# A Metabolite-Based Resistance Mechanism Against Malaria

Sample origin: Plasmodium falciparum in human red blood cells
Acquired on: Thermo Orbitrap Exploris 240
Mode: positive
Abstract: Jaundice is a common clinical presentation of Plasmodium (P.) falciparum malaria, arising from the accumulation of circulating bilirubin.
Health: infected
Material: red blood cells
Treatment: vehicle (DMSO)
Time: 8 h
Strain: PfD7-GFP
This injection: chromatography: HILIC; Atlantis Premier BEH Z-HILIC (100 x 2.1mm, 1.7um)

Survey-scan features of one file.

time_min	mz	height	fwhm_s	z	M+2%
7.96	343.1605	6.4e4	11	-	-
7.97	266.1512	7.3e4	28	-	-
7.99	242.1576	1.2e5	31	-	-
7.99	264.8440	7.4e4	13	-	-
8.01	230.0785	2.0e5	6	-	-
8.01	258.8988	8.4e4	21	-	-
8.02	146.1173	6.5e4	30	-	-
8.04	139.1227	3.4e5	34	-	-
8.04	144.1380	7.6e4	32	-	-
8.05	511.8372	7.6e4	5	-	-
8.07	494.8106	2.1e5	6	1	-
8.07	470.8108	1.2e5	5	-	-
8.07	303.8832	7.5e4	5	-	-
8.10	616.1752	1.4e5	31	-	-
8.10	97.0758	8.9e4	32	-	-
8.10	69.0446	7.3e4	32	-	-
8.10	344.2272	6.0e4	31	-	-
8.11	307.1431	4.5e5	20	-	-
8.13	438.3781	6.5e4	30	-	-
8.14	263.0822	1.3e5	7	-	-
8.14	293.0628	9.7e4	6	-	-
8.14	260.1059	8.4e4	11	-	-
8.14	145.1696	6.9e4	30	-	-
8.14	225.1263	6.1e4	29	-	-
8.18	113.1071	4.5e5	27	1	-
8.18	309.1407	5.9e4	20	-	-
8.19	100.1118	1.7e5	32	-	-
8.19	186.9806	1.2e5	29	-	-
8.21	72.0806	3.3e5	33	1	-
8.21	177.1314	3.2e5	4	-	-
8.21	184.9851	2.8e5	29	-	-
8.21	88.0754	2.5e5	33	1	-
8.21	184.1804	2.0e5	31	-	-
8.21	89.1071	7.5e4	25	-	-
8.21	190.9790	5.9e4	28	-	-
8.21	251.1848	5.8e4	30	-	-
8.22	115.1227	4.0e5	22	-	-
8.22	116.0704	3.3e5	5	-	-
8.22	130.1587	3.2e5	32	-	-
8.22	185.9830	1.2e5	30	-	-
8.22	103.1227	7.5e4	28	-	-
8.22	167.0125	6.0e4	29	-	-
8.24	117.1384	1.3e5	29	-	-
8.24	256.1750	1.1e5	29	-	-
8.24	287.0802	6.3e4	30	-	-
8.24	394.3520	5.7e4	30	1	-
8.25	143.1540	1.3e5	31	-	-
8.25	240.1801	8.3e4	19	-	-
8.25	157.1332	7.8e4	31	-	-
8.25	156.1492	7.7e4	27	-	-
8.25	284.2063	7.3e4	20	-	-
8.25	374.3006	6.1e4	9	-	-
8.25	173.0781	6.0e4	10	-	-
8.25	118.1224	5.9e4	31	-	-
8.27	113.1071	4.7e5	12	-	-
8.27	261.1440	3.4e5	12	1	-
8.27	116.0703	3.2e5	14	-	-
8.27	440.2495	2.7e5	24	1	-
8.27	239.1485	2.5e5	30	1	-
8.27	195.1225	2.4e5	30	1	-
8.27	375.3211	2.2e5	3	1	-
8.27	64.0156	2.0e5	28	-	-
8.27	182.1648	2.0e5	30	-	-
8.27	112.8955	1.5e5	4	-	-
8.27	114.0911	1.4e5	31	-	-
8.27	90.0911	1.2e5	39	-	-
8.27	300.2011	1.0e5	31	-	-
8.27	96.9215	1.0e5	4	-	-
8.27	172.1329	9.8e4	31	-	-
8.27	168.0685	9.3e4	31	-	-
8.27	217.1042	9.2e4	14	-	-
8.27	261.1305	8.7e4	8	-	-
8.27	116.1067	8.5e4	31	-	-
8.27	393.3384	8.5e4	5	-	-
8.27	228.1954	8.3e4	22	-	-
8.27	188.1277	7.2e4	29	-	-
8.28	310.1392	1.6e5	8	1	-
8.28	160.0965	1.5e5	6	-	-
8.28	262.1281	1.1e5	5	-	-
8.28	170.1172	9.9e4	17	-	-
8.28	733.9946	9.6e4	5	-	-
8.28	735.9918	8.2e4	5	-	-
8.28	731.9974	7.5e4	4	-	-
8.28	188.1107	7.1e4	13	-	-
8.28	273.1382	7.1e4	6	-	-
8.28	189.1230	6.8e4	5	-	-
8.33	552.0591	7.4e4	6	-	-
8.33	554.0559	6.5e4	6	-	-
8.33	553.0575	6.3e4	6	-	-
8.35	717.0594	5.6e5	7	1	41
8.35	709.0713	5.5e5	7	1	-
8.35	285.0464	2.8e5	7	-	-
8.35	287.0435	1.8e5	7	-	-
8.35	338.0496	1.8e5	7	-	-
8.35	283.0494	1.6e5	7	-	-
8.35	177.0431	1.6e5	7	-	-
8.35	340.0466	1.5e5	7	-	-
8.35	179.0402	1.5e5	7	-	-
8.35	707.0743	1.4e5	6	-	-
8.35	336.0525	9.6e4	7	-	-
